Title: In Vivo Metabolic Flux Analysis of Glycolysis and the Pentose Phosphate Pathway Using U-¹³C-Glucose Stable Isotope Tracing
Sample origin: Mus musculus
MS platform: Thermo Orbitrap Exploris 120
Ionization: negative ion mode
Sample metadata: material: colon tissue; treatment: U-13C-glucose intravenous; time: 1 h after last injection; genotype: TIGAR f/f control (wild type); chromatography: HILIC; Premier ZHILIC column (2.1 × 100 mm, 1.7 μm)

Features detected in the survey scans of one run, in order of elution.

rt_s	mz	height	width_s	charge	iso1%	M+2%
328	539.0200	3.0e5	2	1	28	-
328	272.9261	2.8e5	2	-	-	-
328	193.9033	2.1e5	2	-	-	-
328	181.9001	1.7e5	3	-	-	-
328	193.0264	1.7e5	5	-	-	-
328	470.0470	3.9e5	1	1	36	28
328	788.0900	3.5e5	3	1	28	-
328	174.9470	3.4e5	3	-	-	-
328	733.0432	3.4e5	2	-	-	-
328	113.0244	3.1e5	2	-	-	-
328	473.0569	2.2e5	1	1	51	-
328	804.0632	2.1e5	2	-	-	-
328	246.9681	2.0e5	2	-	-	-
328	445.0077	1.8e5	3	-	-	-
328	384.9957	5.7e5	3	1	16	-
328	399.9742	5.5e5	2	1	27	26
328	173.0091	4.6e5	10	-	-	-
328	230.9602	4.5e5	2	-	-	-
328	648.0960	3.2e5	2	-	-	-
328	136.0074	2.3e5	2	-	-	-
328	306.0693	1.9e5	3	-	-	-
328	755.0252	1.7e5	2	-	-	-
328	739.0509	1.7e5	2	-	-	-
329	300.0490	1.4e6	3	1	30	20
329	303.0591	2.4e5	3	-	-	-
329	466.9988	2.3e5	4	-	-	-
329	481.0501	5.8e5	2	1	19	-
329	174.0407	4.7e5	1	-	-	-
329	451.0249	2.5e5	3	-	-	-
329	128.0354	3.5e5	3	1	14	-
329	132.0303	3.3e5	3	1	14	-
329	168.9914	3.0e5	1	-	-	-
329	239.9618	2.9e5	2	-	-	-
329	752.1322	2.7e5	2	-	-	-
329	273.9661	1.6e5	2	-	-	-
329	274.1045	2.2e5	2	1	29	-
330	577.0436	2.0e5	3	1	22	-
330	555.0617	1.9e5	4	1	24	-
330	144.9234	3.4e5	1	-	-	-
330	184.9547	3.0e5	3	1	14	-
